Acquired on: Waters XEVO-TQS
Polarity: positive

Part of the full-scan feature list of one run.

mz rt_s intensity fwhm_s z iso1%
173.839 202 1.7e6 6 - -
180.819 203 5.4e6 23 - -
180.691 203 5.3e6 45 - -
148.671 203 2.4e6 20 - -
84.181 203 2.3e6 104 - -
91.226 203 2.1e6 11 - -
256.766 203 1.8e6 14 - -
84.309 203 1.6e6 4 - -
196.444 203 1.6e6 10 - -
73.869 203 1.5e6 10 - -
90.777 203 1.3e6 11 - -
180.563 204 3.8e6 17 - -
149.248 204 2.2e6 81 - -
154.499 204 2.1e6 11 - -
110.759 204 1.8e6 8 - -
73.934 204 1.7e6 18 - -
96.989 204 1.7e6 11 - -
160.903 204 1.7e6 27 - -
109.990 204 1.6e6 8 - -
173.967 204 1.6e6 19 - -
80.658 204 1.5e6 4 - -
155.203 205 2.9e6 10 - -
154.563 205 2.9e6 43 - -
111.271 205 2.3e6 32 - -
154.243 205 2.2e6 34 - -
142.075 205 2.0e6 9 - -
83.092 205 1.9e6 7 - -
71.820 205 1.9e6 34 - -
158.597 205 1.7e6 11 - -
181.331 206 4.0e6 90 - -
98.206 206 2.2e6 40 - -
90.905 206 1.9e6 36 - -
83.668 206 1.8e6 7 - -
141.114 206 1.6e6 10 - -
170.189 206 1.4e6 5 - -
138.745 206 1.3e6 10 - -
57.538 206 1.3e6 11 - -
154.371 207 2.3e6 23 - -
279.690 207 2.2e6 9 - -
178.193 207 2.0e6 12 - -
142.267 207 1.9e6 31 - -
279.562 207 1.9e6 14 - -
198.942 207 1.8e6 13 - -
172.814 207 1.7e6 7 - -
161.287 207 1.6e6 26 - -
115.818 207 1.6e6 9 - -
135.991 207 1.2e6 8 - -
365.172 207 1.1e6 7 - -
55.809 208 3.6e6 11 - -
154.691 208 2.7e6 207 - -
132.597 208 2.5e6 23 - -
177.425 208 2.4e6 43 - -
104.354 208 2.4e6 16 - -
136.824 208 2.3e6 7 - -
171.085 208 1.9e6 11 - -
179.090 208 1.9e6 13 - -
59.459 208 1.8e6 7 - -
171.021 208 1.6e6 9 - -
178.001 208 1.4e6 10 - -
154.179 209 2.7e6 31 - -
196.572 209 2.7e6 39 - -
153.794 209 2.4e6 27 - -
235.699 209 2.2e6 12 - -
154.051 209 2.1e6 26 - -
129.779 209 2.0e6 5 - -
142.139 209 1.9e6 21 - -
153.730 209 1.9e6 25 - -
90.969 209 1.6e6 14 - -
129.843 210 2.7e6 17 - -
153.858 210 2.5e6 24 - -
153.346 210 2.5e6 37 - -
133.173 210 2.4e6 22 - -
132.917 210 2.4e6 30 - -
236.147 210 2.3e6 9 - -
236.403 210 2.2e6 12 - -
96.925 210 1.9e6 11 - -
199.198 210 1.8e6 5 - -
91.161 210 1.6e6 7 - -
80.914 210 1.5e6 8 - -
137.272 210 1.5e6 9 - -
140.922 210 1.4e6 18 - -
96.733 210 1.3e6 7 - -
148.735 211 2.6e6 23 - -
154.435 211 2.4e6 9 - -
160.775 211 1.9e6 7 - -
74.126 211 1.8e6 44 - -
55.681 211 1.8e6 48 - -
177.489 211 1.6e6 10 - -
174.287 211 1.5e6 8 - -
74.062 211 1.5e6 7 - -
121.134 211 1.4e6 7 - -
71.948 212 1.9e6 42 - -
155.331 212 1.8e6 16 - -
88.023 212 1.8e6 44 - -
165.258 212 1.7e6 25 - -
114.281 212 1.6e6 8 - -
132.661 212 1.6e6 13 - -
109.158 212 1.5e6 10 - -
56.449 212 1.5e6 14 - -
94.620 213 2.4e6 48 - -
154.115 213 2.1e6 47 - -
71.884 213 2.0e6 8 - -
83.924 213 2.0e6 32 - -
174.031 213 1.7e6 13 - -
91.033 213 1.7e6 13 - -
87.831 213 1.7e6 7 - -
163.016 213 1.6e6 9 - -
178.065 214 2.5e6 12 - -
115.882 214 2.4e6 24 - -
129.971 214 1.7e6 12 - -
115.690 214 1.6e6 25 - -
115.754 214 1.6e6 5 - -
179.154 214 1.5e6 12 - -
161.223 214 1.4e6 11 - -
170.765 214 1.3e6 11 - -
104.418 214 1.3e6 7 - -
74.254 214 1.3e6 9 - -
203.168 214 1.1e6 8 - -
136.568 214 1.0e6 4 - -
57.154 215 4.5e6 16 - -
153.923 215 2.7e6 27 - -
95.388 215 2.0e6 12 - -
84.245 215 1.7e6 10 - -
96.797 215 1.6e6 13 - -
256.958 215 1.6e6 13 - -
73.998 215 1.5e6 19 - -
57.025 216 4.6e6 106 - -
236.339 216 3.1e6 20 - -
197.213 216 2.6e6 59 - -
153.410 216 1.7e6 16 - -
115.818 216 1.5e6 5 - -
157.701 217 3.8e6 16 - -
111.207 217 2.8e6 43 - -
58.370 217 2.1e6 32 - -
133.301 217 2.0e6 11 - -
140.474 217 1.9e6 8 - -
137.144 217 1.6e6 5 - -
87.895 217 1.5e6 37 - -
149.312 218 2.4e6 21 - -
73.805 218 1.6e6 21 - -
84.309 218 1.6e6 7 - -
164.553 218 1.6e6 8 - -
178.129 218 1.5e6 11 - -
178.962 218 1.3e6 9 - -
180.947 219 4.5e6 138 - -
152.706 219 3.5e6 11 - -
95.324 219 3.1e6 56 - -
111.079 219 2.3e6 34 - -
111.335 219 2.2e6 15 - -
199.262 219 2.1e6 6 - -
154.307 219 2.0e6 23 - -
159.238 219 2.0e6 15 - -
199.006 219 1.9e6 10 - -
94.556 219 1.7e6 14 - -
121.005 219 1.6e6 8 - -
96.861 219 1.5e6 5 - -
135.095 219 1.5e6 14 - -
71.628 219 1.4e6 11 - -
104.675 219 1.4e6 7 - -
99.999 219 1.1e6 9 - -
218.857 220 3.9e6 11 - -
196.957 220 3.2e6 145 - -
148.927 220 2.9e6 26 - -
56.065 220 2.5e6 33 - -
72.268 220 2.4e6 16 - -
111.143 220 2.1e6 14 - -
155.267 220 2.1e6 32 - -
80.850 220 2.0e6 16 - -
83.989 220 1.8e6 29 - -
81.171 220 1.7e6 7 - -
179.090 220 1.3e6 11 - -
80.786 220 1.3e6 4 - -
105.123 220 1.2e6 11 - -
161.095 221 2.8e6 29 - -
197.277 221 2.8e6 49 - -
197.149 221 2.7e6 62 - -
130.035 221 2.7e6 60 - -
88.087 221 2.1e6 15 - -
160.967 221 1.9e6 13 - -
110.759 221 1.8e6 9 - -
98.142 221 1.8e6 31 - -
74.190 221 1.7e6 10 - -
134.838 221 1.6e6 9 - -
142.203 221 1.3e6 11 - -
137.016 222 2.8e6 23 - -
121.070 222 1.5e6 17 - -
88.215 222 1.2e6 6 - -
152.642 223 2.1e6 21 - -
71.820 223 1.9e6 12 - -
97.886 223 1.9e6 7 - -
105.059 223 1.6e6 6 - -
60.932 223 1.6e6 7 - -
129.651 223 1.4e6 8 - -
141.627 223 1.2e6 12 - -
100.064 223 1.1e6 7 - -
181.267 224 4.1e6 118 - -
155.075 224 2.5e6 36 - -
103.714 224 1.8e6 25 - -
56.449 224 1.7e6 10 - -
158.790 224 1.7e6 9 - -
154.435 224 1.2e6 9 - -
158.405 225 2.7e6 56 - -
130.420 225 1.6e6 10 - -
142.011 225 1.4e6 13 - -
181.395 226 2.5e6 114 - -
115.818 226 1.8e6 13 - -
72.140 226 1.8e6 16 - -
158.918 226 1.7e6 10 - -
148.607 226 1.7e6 15 - -
83.796 226 1.6e6 5 - -
98.078 226 1.5e6 23 - -
158.213 227 5.2e6 10 - -
160.839 227 2.4e6 15 - -
218.665 227 2.3e6 27 - -
97.950 227 2.1e6 13 - -
111.399 227 1.9e6 20 - -
236.211 227 1.9e6 35 - -
199.070 227 1.7e6 10 - -
179.154 227 1.6e6 7 - -
123.951 227 1.5e6 11 - -
279.626 227 1.5e6 7 - -
181.075 228 4.3e6 27 - -
196.828 228 2.6e6 60 - -
161.031 228 2.3e6 11 - -
115.754 228 2.1e6 17 - -
159.110 228 2.0e6 30 - -
98.014 228 1.9e6 12 - -
71.692 228 1.9e6 20 - -
121.198 228 1.6e6 6 - -
57.538 228 1.2e6 10 - -
158.469 229 3.1e6 7 - -
196.764 229 2.8e6 63 - -
132.725 229 2.3e6 35 - -
91.161 229 1.9e6 14 - -
278.538 229 1.9e6 6 - -
132.661 229 1.7e6 9 - -
71.884 229 1.6e6 27 - -
58.370 229 1.6e6 5 - -
173.903 229 1.5e6 23 - -
82.964 229 1.5e6 8 - -
141.947 229 1.4e6 9 - -
97.758 229 1.3e6 15 - -
111.271 230 2.2e6 23 - -
142.075 230 2.1e6 22 - -
175.568 230 2.0e6 42 - -
196.444 230 1.9e6 9 - -
154.499 230 1.7e6 16 - -
80.786 230 1.3e6 8 - -
104.418 230 1.2e6 5 - -
197.021 231 3.0e6 42 - -
154.883 231 2.6e6 168 - -
84.053 231 2.0e6 11 - -
180.499 231 1.9e6 8 - -
176.592 231 1.8e6 6 - -
85.654 231 1.5e6 8 - -
170.701 231 1.2e6 6 - -
157.637 232 3.8e6 27 - -
129.715 232 2.5e6 35 - -
97.886 232 2.3e6 10 - -
129.651 232 2.1e6 13 - -
158.854 232 2.0e6 7 - -
103.778 232 1.6e6 7 - -
161.351 232 1.5e6 20 - -
153.987 232 1.5e6 5 - -
131.124 232 1.2e6 9 - -
104.354 233 2.1e6 17 - -
137.080 233 1.7e6 37 - -
199.262 233 1.6e6 15 - -
148.543 233 1.4e6 17 - -
280.138 233 1.3e6 15 - -
74.318 233 1.3e6 5 - -
142.139 233 1.2e6 12 - -
152.898 234 2.8e6 13 - -
149.055 234 2.2e6 33 - -
141.755 234 2.0e6 19 - -
72.140 234 1.8e6 23 - -
73.805 234 1.5e6 11 - -
199.006 234 1.5e6 11 - -
60.420 234 1.4e6 7 - -
130.996 234 9.4e5 4 - -
133.173 235 2.3e6 26 - -
280.075 235 1.9e6 9 - -
174.159 235 1.7e6 8 - -
175.632 235 1.7e6 12 - -
178.706 235 1.6e6 7 - -
160.903 235 1.5e6 9 - -
199.326 235 1.4e6 8 - -
155.267 235 1.3e6 14 - -
165.065 236 2.6e6 20 - -
97.053 236 1.9e6 8 - -
59.459 236 1.8e6 23 - -
219.498 236 1.8e6 21 - -
87.639 236 1.7e6 6 - -
97.822 236 1.6e6 11 - -
70.411 236 1.5e6 16 - -
177.745 236 1.5e6 8 - -
257.150 236 1.4e6 7 - -
149.312 237 2.1e6 14 - -
161.287 237 1.9e6 14 - -
155.331 237 1.9e6 17 - -
91.033 237 1.8e6 14 - -
88.279 237 1.5e6 17 - -
56.513 238 3.1e6 129 - -
57.666 238 2.9e6 31 - -
176.721 238 2.7e6 143 - -
136.824 238 2.3e6 8 - -
235.699 238 2.3e6 16 - -
57.282 238 1.9e6 7 - -
174.351 238 1.9e6 19 - -
110.823 238 1.5e6 13 - -
153.794 238 1.2e6 17 - -
141.178 238 1.1e6 6 - -
104.226 239 3.7e6 29 - -
197.277 239 2.2e6 12 - -
236.531 239 2.0e6 5 - -
165.001 239 2.0e6 17 - -
181.459 239 1.9e6 12 - -
90.777 239 1.7e6 20 - -
113.769 239 1.7e6 7 - -
198.878 239 1.2e6 8 - -
83.604 240 2.2e6 10 - -
71.756 240 2.2e6 27 - -
110.951 240 2.2e6 15 - -
91.226 240 2.1e6 17 - -
153.346 240 2.0e6 11 - -
130.420 240 1.8e6 15 - -
152.578 240 1.7e6 22 - -
88.215 240 1.7e6 7 - -
91.097 240 1.6e6 20 - -
132.917 240 1.6e6 32 - -
109.030 240 1.5e6 8 - -
136.760 240 1.4e6 7 - -
135.351 240 1.3e6 8 - -
135.031 240 1.2e6 8 - -
158.533 240 1.2e6 12 - -
140.858 240 1.2e6 17 - -
179.026 240 1.1e6 13 - -
196.700 241 3.0e6 35 - -
176.785 241 2.3e6 32 - -
137.144 241 1.8e6 8 - -
173.967 241 1.6e6 26 - -
87.831 241 1.6e6 11 - -
279.626 241 1.5e6 11 - -
120.941 241 1.5e6 7 - -
85.141 241 1.2e6 8 - -
133.365 241 1.0e6 7 - -
111.143 242 2.5e6 17 - -
124.976 242 1.6e6 9 - -
90.969 242 1.5e6 7 - -
131.252 242 1.5e6 9 - -
158.854 242 1.2e6 4 - -
176.144 242 1.1e6 9 - -
104.290 243 3.1e6 35 - -
177.361 243 2.4e6 37 - -
236.467 243 2.2e6 35 - -
82.964 243 1.5e6 17 - -
170.829 243 1.2e6 8 - -
97.182 243 1.2e6 9 - -
236.275 244 2.7e6 21 - -
159.302 244 2.2e6 38 - -
199.134 244 2.0e6 14 - -
180.499 244 1.9e6 12 - -
98.014 244 1.6e6 12 - -
103.714 244 1.5e6 5 - -
365.108 244 1.1e6 8 - -
143.740 245 1.9e6 6 - -
71.820 245 1.8e6 16 - -
55.681 245 1.4e6 7 - -
96.861 245 1.4e6 12 - -
160.839 245 1.4e6 7 - -
116.458 246 2.2e6 9 - -
154.563 246 1.9e6 18 - -
157.509 246 1.5e6 5 - -
71.692 246 1.4e6 9 - -
218.793 247 2.8e6 9 - -
159.174 247 1.4e6 10 - -
134.902 247 1.4e6 7 - -
177.489 247 1.2e6 8 - -
190.040 247 1.2e6 10 - -
69.578 248 4.1e6 9 - -
364.980 248 2.3e6 18 - -
148.735 248 2.2e6 9 - -
178.962 248 2.0e6 22 - -
129.587 248 1.8e6 7 - -
140.474 248 1.8e6 5 - -
74.190 248 1.5e6 9 - -
90.649 248 1.4e6 8 - -
194.139 248 1.2e6 8 - -
219.369 249 3.4e6 9 - -
199.070 249 2.5e6 17 - -
235.763 249 2.5e6 17 - -
104.162 249 2.1e6 50 - -
176.208 249 2.1e6 12 - -
133.045 249 1.9e6 15 - -
158.726 249 1.4e6 14 - -
139.065 249 1.4e6 9 - -
73.805 249 1.2e6 7 - -
236.147 250 3.0e6 28 - -
165.129 250 2.0e6 9 - -
90.905 250 1.8e6 25 - -
